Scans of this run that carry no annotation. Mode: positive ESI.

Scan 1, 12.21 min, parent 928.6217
928.6145/10000,757.4674/6450,758.4735/2266,133.0841/2224,89.0625/1327,277.2181/1204,233.1889/1082,278.2214/1041,669.4332/1000,925.0502/796,335.2612/714,177.1058/694,670.4600/673,926.6992/612,271.1501/592,263.1464/571,495.2183/571,90.0623/551,173.0752/551,472.1553/551,763.4960/551,219.1201/531

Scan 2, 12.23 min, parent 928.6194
928.6246/10000,757.4812/2935,133.0842/2152,757.4453/1898,277.2090/1586,233.1855/1311,758.4633/1311,714.4342/1252,801.4998/1213,911.6145/1116,165.0931/1096,655.3638/959,802.4978/920,925.0120/881,924.0103/842,89.0547/822,234.1921/783,912.5940/783,567.3062/665,315.1719/646,924.6301/626,408.7952/587

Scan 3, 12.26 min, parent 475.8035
411.7335/10000,464.8178/9899,177.1115/6928,411.2339/5940,473.3325/5741,89.0597/5446,134.0883/5345,254.1449/4949,326.2057/4851,459.2656/4655,351.6602/4554,475.7973/4158,467.2909/4060,221.1331/3961,321.2391/3860,324.2334/3860,408.7409/3860,303.2371/3566,133.0784/3464,467.7831/3464,188.1112/3366,345.7458/3366

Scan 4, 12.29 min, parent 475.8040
459.2782/10000,89.0595/6553,233.1866/5708,411.2256/4575,475.8006/4519,411.7253/4351,467.2715/4180,409.2478/3899,464.8072/2825,407.2021/2712,254.1405/2656,174.1081/2542,232.1262/2542,221.1314/2317,265.1322/2317,277.2161/2260,468.2912/2260,465.7916/2147,473.2595/2147,467.3091/2090,316.1860/2034,336.6800/2034

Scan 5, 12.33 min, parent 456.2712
456.2738/10000,451.2307/2208,89.0595/1993,165.0865/1565,389.7150/1381,453.3904/1074,188.0987/1013,124.0691/889,248.1340/889,177.1243/828,229.1324/828,370.2285/828,147.0847/798,363.1515/798,390.2093/798,282.1816/767,452.2321/767,287.1465/736,317.2153/675,185.0829/644,389.2185/644,187.1521/613

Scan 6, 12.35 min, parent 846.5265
846.5264/10000,842.5772/1494,843.5789/759,713.4365/611,774.4337/364,244.1615/340,155.0648/333,419.2309/333,825.5359/317,523.2836/302,788.4456/302,81.0338/271,199.1022/271,271.1536/271,479.2597/271,625.3922/248,185.0718/240,216.0046/240,234.1882/224,595.3333/224,782.3320/224,843.5062/224

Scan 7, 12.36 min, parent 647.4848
647.4855/10000,509.4052/1643,133.0868/1588,391.2467/1379,233.1933/1267,335.2274/1086,535.3060/961,277.2153/794,581.3674/766,392.2500/682,515.3412/571,582.3676/487,181.0897/446,244.1664/446,611.3510/432,235.1169/418,188.1068/404,91.0726/390,234.1941/390,165.0762/376,519.1516/376,131.0660/362

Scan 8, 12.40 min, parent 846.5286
846.5286/10000,842.5844/1627,331.1713/504,843.5634/454,713.4517/446,183.1084/405,311.2881/347,807.9934/347,826.5386/339,844.4922/339,843.6314/305,117.0687/289,563.9512/272,733.4047/272,280.1679/264,479.2462/264,639.3555/264,825.5256/264,118.9717/256,155.0655/248,216.9055/248,243.1224/248

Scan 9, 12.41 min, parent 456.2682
456.2659/10000,445.2754/3677,191.1070/1985,389.2003/1985,89.0590/1948,389.7174/1765,165.1023/1508,445.7833/1471,254.1352/1287,326.2105/1287,193.0523/1177,302.8326/1177,131.0686/1030,282.1795/1030,302.1742/956,427.3023/919,133.0806/883,210.1179/883,221.1293/845,305.1011/845,203.1167/809,240.1108/809

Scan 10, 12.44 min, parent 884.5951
884.5992/10000,713.4470/2074,714.4506/1841,233.1866/1685,277.2202/1198,133.0854/1110,89.0607/1013,867.5947/652,278.2244/536,669.4375/526,119.0832/438,147.0784/419,159.1135/409,121.0641/399,880.4936/399,882.6108/399,868.5720/389,717.9975/360,275.2413/351,315.1778/351,152.0664/341,757.4485/331

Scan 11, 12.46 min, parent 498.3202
495.3194/10000,496.3216/1842,133.0852/1781,89.0601/1439,489.3026/973,433.7458/880,494.3105/776,188.0999/714,277.2181/662,209.1219/652,494.3410/549,232.1311/528,496.2410/497,487.3305/466,348.2166/445,486.8468/424,434.2483/404,175.0905/393,368.8656/393,326.2097/383,177.1151/373,155.0710/362

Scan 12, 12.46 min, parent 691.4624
691.4684/10000,688.3879/7046,133.0854/6709,687.3898/6177,397.2378/3289,625.3962/3289,277.2184/3223,255.1547/1879,323.7287/1879,687.9131/1879,689.4139/1879,285.1678/1812,335.0603/1812,526.2975/1744,527.2971/1744,131.0670/1677,133.0676/1677,183.0625/1677,234.2019/1677,87.0438/1611,184.8922/1611,234.1465/1611

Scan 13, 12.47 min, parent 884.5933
884.5953/10000,89.0602/1960,233.1880/1644,713.4506/1580,714.4426/1285,277.2117/1252,133.0866/904,867.5737/883,758.4706/708,868.5676/708,881.4957/665,131.0698/610,165.0855/501,311.2910/501,375.2029/468,757.4992/457,581.3654/446,882.6161/403,150.0666/381,331.1752/381,221.1389/327,182.8941/316

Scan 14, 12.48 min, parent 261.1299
261.1299/10000,162.1133/1063,194.9811/718,162.0383/632,221.1380/632,259.1089/632,237.8832/402

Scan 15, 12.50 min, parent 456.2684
456.2704/10000,453.7857/1278,389.2196/1128,165.0860/952,147.0921/827,423.2643/827,315.1830/802,326.1759/777,161.0940/727,82.9470/702,150.0722/677,166.0909/677,233.1801/677,304.6983/677,359.2096/652,227.1259/602,175.0983/576,449.2861/576,452.2407/576,133.0843/551,293.0430/551,453.2893/551

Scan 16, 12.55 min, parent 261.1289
261.1287/10000,205.0621/1376,90.9761/1009,124.0873/917,141.0628/826,80.9477/780,255.9048/734

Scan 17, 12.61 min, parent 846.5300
846.5286/10000,842.5807/1566,713.4398/1097,843.5551/842,773.4324/636,844.5701/453,551.3083/437,117.0901/390,422.4286/390,303.1473/326,306.1295/318,842.6429/286,215.1415/278,243.1147/278,171.0514/270,278.2066/262,155.0757/254,348.1779/254,390.2491/254,546.8046/254,155.1811/246,327.1870/239

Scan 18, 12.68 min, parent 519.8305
519.8267/10000,277.2183/8652,517.3553/6431,455.2574/5557,508.8376/5396,517.8478/5000,503.2959/4602,511.8162/4207,321.2392/4126,265.1631/3889,259.1965/3650,87.0415/3572,296.1903/3572,89.0560/3333,121.0640/3174,511.3084/3174,188.0979/3015,367.7581/3015,229.1383/2856,490.4069/2856,516.7915/2856,517.2828/2856

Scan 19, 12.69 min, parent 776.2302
773.4410/10000,371.0992/9785,299.0592/9399,355.0665/7373,225.0410/5918,372.0996/5083,285.0061/4653,445.1206/4126,774.4473/3679,446.1176/3555,359.0260/3215,223.0604/3152,297.0835/2844,167.0561/2303,357.0675/2288,503.1135/2272,356.0682/2148,429.0825/2133,373.0959/1870,713.4324/1854,300.0607/1685,224.0646/1576

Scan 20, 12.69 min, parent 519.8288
133.0860/10000,503.3061/7588,89.0584/7500,508.8455/6162,233.1895/6069,519.8235/5806,277.2121/5713,165.0888/4553,517.3494/4375,511.3054/4019,225.1295/3750,123.0780/3394,509.3378/3394,321.2447/3303,456.7629/3215,495.2642/3215,444.2605/3125,309.1894/2947,455.2551/2947,255.1587/2856,217.1552/2769,232.1245/2769

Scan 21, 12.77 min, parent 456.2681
456.2660/10000,389.2195/1804,389.7171/1759,89.0599/1381,121.0630/1225,304.1877/1158,451.2372/1113,141.0439/802,270.1521/779,197.1289/735,184.8846/646,210.1110/646,234.1773/646,253.1408/601,242.8532/557,250.9879/557,239.1241/535,441.3195/535,271.1424/512,144.1913/468,187.0361/468,199.0938/468

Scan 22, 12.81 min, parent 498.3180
495.3187/10000,496.3208/2482,133.0847/700,494.3235/603,177.1140/558,210.1191/558,321.2469/399,278.2132/381,89.0598/372,185.0756/372,489.2920/337,284.8131/328,298.1673/328,489.8029/319,433.2487/310,232.1319/301

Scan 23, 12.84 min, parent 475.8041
459.2769/10000,467.7941/6191,113.1316/5869,475.8076/5034,467.2875/4646,133.0859/4517,221.1365/3613,134.0896/3354,121.0644/3291,411.7246/3225,473.3510/3225,209.1133/2969,326.2021/2839,379.1461/2839,276.1584/2773,411.2318/2773,472.7752/2644,177.1165/2388,200.1317/2388,358.8322/2323,460.1862/2323,465.2821/2258

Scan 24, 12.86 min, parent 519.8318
452.7782/10000,455.2548/9574,190.9003/9361,517.8536/8825,517.3674/8190,509.3372/7764,233.1959/7232,508.8432/6278,133.0844/6171,503.3058/5852,304.1851/5745,519.8346/5532,121.0694/5106,188.1029/5106,277.2156/5000,177.1096/4255,243.1472/4255,89.0603/4042,134.0630/4042,389.2558/4042,437.2467/3829,485.2633/3829

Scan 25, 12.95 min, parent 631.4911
628.4008/10000,631.4915/7310,627.3958/1586,629.4023/1141,262.2238/1025,254.1441/890,627.4320/870,233.1842/754,175.0940/696,375.2435/677,302.2078/657,210.1614/638,319.2209/600,393.2062/600,117.0896/561,177.1189/561,277.2184/561,166.0907/542,284.7877/542,89.0577/522,133.0912/522,493.3062/522

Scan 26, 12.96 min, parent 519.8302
508.8377/10000,519.8228/8726,89.0565/7236,517.3552/6914,190.8976/6489,503.2941/6382,177.1120/5850,511.8220/4893,283.1732/4788,265.1642/4680,233.1901/4363,503.2575/4363,245.1427/4148,452.7838/4148,453.2606/4043,133.0735/3831,136.0792/3723,455.7603/3723,133.0879/3618,455.2481/3511,320.2957/3191,511.3160/3191

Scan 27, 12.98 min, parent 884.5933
884.5957/10000,713.4458/4697,714.4543/2261,233.1878/1852,277.2184/1355,867.5593/916,89.0570/848,868.5858/682,275.2091/614,715.4425/614,165.0897/565,177.1120/458,535.3045/439,121.0670/429,177.0809/390,255.1557/361,588.3814/331,625.3893/331,200.1007/322,283.1223/322,119.0465/312,757.4633/292

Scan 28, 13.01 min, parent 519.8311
89.0591/10000,133.0862/8971,190.8990/8098,519.8300/6191,509.8420/5318,517.3491/4922,121.0621/4685,511.8197/4685,165.0952/4049,177.1043/3968,210.1257/3653,455.7343/3653,509.3364/3572,377.7449/3413,481.3085/3176,321.2643/3017,455.2497/3017,452.7922/2777,517.3035/2699,149.0636/2620,164.1245/2620,495.8326/2620

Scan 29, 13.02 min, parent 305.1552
305.1564/10000,303.1389/1614,263.0087/153

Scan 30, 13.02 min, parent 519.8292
503.3037/10000,511.3225/7729,277.2090/5908,177.1141/5684,190.8936/4924,133.0872/4697,221.1351/4546,519.8354/4092,234.1968/3789,333.7251/3789,254.1381/3560,517.3578/3105,502.0201/2954,210.1099/2727,512.3076/2727,452.7812/2651,233.1904/2576,304.7005/2576,501.3468/2576,321.2494/2500,114.1375/2349,173.0944/2273

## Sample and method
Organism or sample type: Citrus sinensis
MS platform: maXis 4G
This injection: material: leaf; extract: ethanol (100%)
Project: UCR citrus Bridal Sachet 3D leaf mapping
